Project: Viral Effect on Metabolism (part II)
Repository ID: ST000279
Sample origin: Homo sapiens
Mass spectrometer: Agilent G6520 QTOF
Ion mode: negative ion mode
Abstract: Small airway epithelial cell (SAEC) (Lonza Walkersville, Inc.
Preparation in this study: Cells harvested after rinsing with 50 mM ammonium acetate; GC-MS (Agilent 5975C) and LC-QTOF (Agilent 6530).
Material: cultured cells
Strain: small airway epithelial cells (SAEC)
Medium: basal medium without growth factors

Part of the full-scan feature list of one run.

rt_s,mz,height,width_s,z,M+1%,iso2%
1070,334.954,2.7e3,12,-,-,-
1071,157.014,5.2e3,8,1,7,-
1071,303.012,3.1e3,12,-,-,-
1074,116.025,1.1e4,13,-,-,-
1074,179.029,2.1e3,12,-,-,-
1075,197.040,8.0e4,12,-,-,-
1075,1018.090,2.3e3,12,1,33,-
1076,417.095,2.8e3,13,1,14,-
1077,301.013,4.7e3,14,1,14,-
1079,196.036,2.2e3,12,-,-,-
1080,173.009,4.8e4,15,1,8,-
1080,129.019,1.4e4,15,-,-,-
1080,111.009,1.3e4,15,1,11,-
1080,213.001,7.1e3,14,-,-,-
1080,956.069,4.1e3,10,1,34,60
1080,425.091,3.7e3,12,1,29,12
1080,679.958,3.6e3,12,1,25,-
1080,134.043,3.1e3,9,-,-,-
1080,228.980,3.0e3,7,-,-,-
1081,191.020,4.3e5,14,1,7,2
1081,742.067,3.2e5,11,1,25,6
1081,764.048,3.7e4,12,1,26,7
1081,294.993,1.8e4,15,1,13,-
1081,343.017,1.3e4,12,1,11,5
1081,780.023,1.3e4,14,1,27,15
1081,154.998,9.7e3,16,1,10,-
1081,214.996,8.7e3,12,1,7,8
1081,85.030,3.6e3,13,-,-,-
1081,391.032,2.8e3,6,-,-,-
1081,364.999,2.3e3,13,-,-,-
1081,405.027,2.2e3,9,-,-,-
1082,620.018,9.2e4,12,1,19,5
1082,309.506,1.4e4,12,2,21,-
1082,147.029,8.2e3,14,1,6,-
1082,642.000,4.9e3,12,1,19,7
1082,293.997,4.1e3,16,-,-,-
1082,663.981,4.0e3,13,-,-,-
1082,254.007,3.4e3,8,-,-,-
1082,753.061,3.3e3,9,2,72,-
1082,300.013,3.3e3,14,-,-,-
1083,117.019,1.7e4,18,-,-,-
1084,657.974,2.7e3,12,1,25,-
1086,448.026,2.5e3,21,-,-,-
1087,73.030,2.2e3,17,-,-,-
1088,950.040,3.0e3,7,1,30,17
1089,928.060,7.5e3,10,1,33,11
1095,222.941,1.1e4,15,-,-,-
1095,304.921,3.0e3,16,-,-,-
1096,206.967,2.7e4,16,1,4,-
1096,226.941,2.2e4,11,1,11,16
1096,408.933,1.0e4,9,1,9,12
1096,414.943,4.0e3,13,-,-,-
1096,166.975,3.7e3,11,-,-,-
1097,184.985,2.9e5,11,1,4,2
1097,370.978,1.9e5,7,1,7,4
1097,394.924,2.7e4,7,1,13,7
1097,392.959,2.6e4,11,1,9,-
1097,578.951,8.7e3,8,1,13,10
1097,288.959,8.1e3,13,-,-,-
1097,96.969,6.3e3,13,-,-,-
1097,594.926,3.6e3,9,-,-,-
1097,430.916,3.2e3,13,-,-,-
1097,472.900,2.4e3,7,-,-,-
1097,600.933,2.4e3,10,-,-,-
1097,416.908,2.3e3,12,-,-,-
1097,244.932,2.3e3,8,-,-,-
1098,262.962,5.0e3,11,-,-,-
1098,78.959,3.4e3,14,-,-,-
1099,340.959,1.1e4,4,-,-,-
1099,366.936,5.6e3,12,1,19,-
1099,174.948,2.8e3,6,-,-,-
1099,364.913,2.3e3,4,-,-,-
1099,287.962,2.2e3,13,-,-,-
1100,120.038,2.6e3,110,-,-,-
1101,310.932,2.9e3,5,-,-,-
1105,284.017,2.2e3,9,-,-,-
1107,258.921,2.8e3,12,-,-,-
1107,233.045,2.6e3,11,-,-,-
1108,232.924,4.9e3,6,-,-,-
1110,476.335,2.4e3,13,1,41,-
1110,194.939,2.2e3,11,-,-,-
1111,154.948,1.3e4,8,-,-,-
1111,122.968,2.6e3,11,-,-,-
1114,121.038,1.2e5,6,-,-,-
1114,154.958,1.6e4,6,-,-,-
1114,232.939,5.0e3,6,-,-,-
1115,165.030,1.2e5,6,-,-,-
1115,172.969,2.2e4,6,-,-,-
1116,175.054,3.9e4,6,1,12,5
1116,119.025,3.9e3,6,-,-,-
1116,473.308,2.3e3,6,-,-,-
1116,138.951,2.3e3,6,-,-,-
1116,116.971,2.2e3,5,-,-,-
1117,122.041,1.0e4,6,1,11,-
1117,275.235,7.5e3,6,-,-,-
1117,122.976,2.9e3,6,-,-,-
1117,173.968,2.6e3,6,-,-,-
1117,435.309,2.6e3,6,-,-,-
1118,77.046,8.5e3,6,-,-,-
1118,408.303,3.5e3,6,-,-,-
1118,208.084,2.9e3,6,-,-,-
1121,77.040,7.6e3,212,-,-,-
1122,122.033,9.7e3,231,-,-,-
1123,166.023,1.0e4,231,-,-,-
1124,156.940,2.7e3,8,-,-,-
1125,188.956,2.3e3,12,-,-,-
1126,166.975,1.4e4,11,1,6,4
1126,191.019,6.3e3,16,1,10,-
1126,78.959,6.0e3,10,-,-,-
1126,244.952,5.7e3,10,-,-,-
1126,594.002,4.5e3,8,1,19,-
1126,148.964,3.6e3,10,-,-,-
1126,615.983,2.4e3,9,1,26,-
1127,322.929,7.6e3,9,1,16,-
1127,226.941,3.7e3,10,1,12,-
1127,197.039,3.6e3,14,-,-,-
1129,853.050,9.3e3,9,1,25,9
1129,503.997,8.2e3,12,1,20,8
1129,485.964,2.9e3,12,-,-,-
1130,426.021,3.7e5,12,1,13,3
1130,448.002,3.5e4,12,1,14,5
1130,441.039,1.2e4,10,-,-,-
1130,346.055,8.0e3,10,1,12,-
1130,875.033,4.0e3,9,1,32,17
1130,469.984,3.7e3,12,1,18,-
1130,408.010,3.4e3,11,1,17,-
1130,158.925,3.3e3,11,-,-,-
1131,463.976,1.3e4,12,1,16,12
1131,525.977,2.1e3,14,1,28,-
1135,449.290,2.9e3,234,-,-,-
1141,248.972,3.1e3,111,-,-,-
1143,390.253,3.3e3,234,-,-,-
1145,982.995,2.3e4,6,1,18,-
1145,1040.037,8.1e3,6,1,25,-
1145,1176.234,4.4e3,8,1,34,-
1145,955.973,4.3e3,6,-,-,-
1145,996.009,3.2e3,8,-,-,-
1145,284.267,2.1e3,86,-,-,-
1145,177.041,2.1e3,79,-,-,-
1147,141.016,8.0e3,11,-,-,-
1150,447.273,2.6e3,222,-,-,-
1150,174.955,2.6e3,44,-,-,-
1150,435.285,2.4e3,215,-,-,-
1151,138.941,2.6e3,59,-,-,-
1155,476.336,2.4e3,53,-,-,-
1162,376.943,7.8e3,11,1,10,18
1163,398.954,3.7e3,11,1,11,-
1164,338.988,1.1e5,11,1,7,3
1164,360.970,1.8e4,11,1,8,5
1164,472.986,2.6e3,11,1,16,-
1165,285.099,2.4e3,93,-,-,-
1166,850.127,3.1e3,13,1,37,-
1170,549.967,3.6e3,13,1,28,-
1173,527.992,9.4e3,15,1,15,-
1175,433.538,6.2e3,13,1,26,-
1175,422.533,3.7e3,13,2,29,-
1175,407.546,2.8e3,13,-,-,-
1175,652.045,2.2e3,11,-,-,-
1176,830.099,3.8e4,11,1,30,17
1176,414.545,1.1e4,12,2,30,-
1176,868.057,4.4e3,12,1,31,21
1176,852.080,4.2e3,13,1,27,18
1176,408.013,2.9e3,14,-,-,-
1176,399.099,2.3e3,13,-,-,-
1177,808.118,3.8e5,11,1,28,11
1177,403.555,1.8e5,12,2,30,-
1177,846.073,1.6e4,12,1,32,21
1177,728.150,3.6e3,11,1,31,15
1177,850.079,3.1e3,7,1,33,-
1177,336.027,2.3e3,13,-,-,-
1177,461.052,2.2e3,12,1,20,-
1177,463.996,2.2e3,15,1,22,-
1178,442.016,2.2e4,12,1,18,5
1178,134.047,9.0e3,15,1,9,-
1178,673.062,2.7e3,12,-,-,-
1178,434.039,2.5e3,17,2,65,-
1178,315.024,2.3e3,11,-,-,-
1179,665.040,1.1e4,10,1,25,7
1179,332.016,3.4e3,10,-,-,-
1180,760.077,5.3e3,12,-,-,-
1181,800.069,2.4e3,12,1,32,-
1182,776.105,3.3e4,11,1,27,20
1182,456.992,6.7e3,10,1,13,-
1182,388.543,6.4e3,11,2,33,-
1182,798.088,6.3e3,12,1,30,-
1183,814.068,3.2e3,12,-,-,-
1183,522.953,2.7e3,12,-,-,-
1184,387.549,1.8e4,11,2,27,-
1184,380.543,2.6e3,10,-,-,-
1185,758.062,4.8e3,11,1,30,-
1185,378.529,3.7e3,9,-,-,-
1185,174.960,2.2e3,12,-,-,-
1187,782.040,3.0e3,12,1,33,-
1188,744.083,4.9e4,12,1,26,8
1189,371.537,1.4e4,12,2,26,-
1189,422.984,4.0e3,10,1,14,-
1190,766.092,9.6e3,14,1,30,12
1190,636.014,2.8e3,10,1,38,-
1190,430.964,2.1e3,11,-,-,-
1191,382.547,6.5e3,21,2,29,-
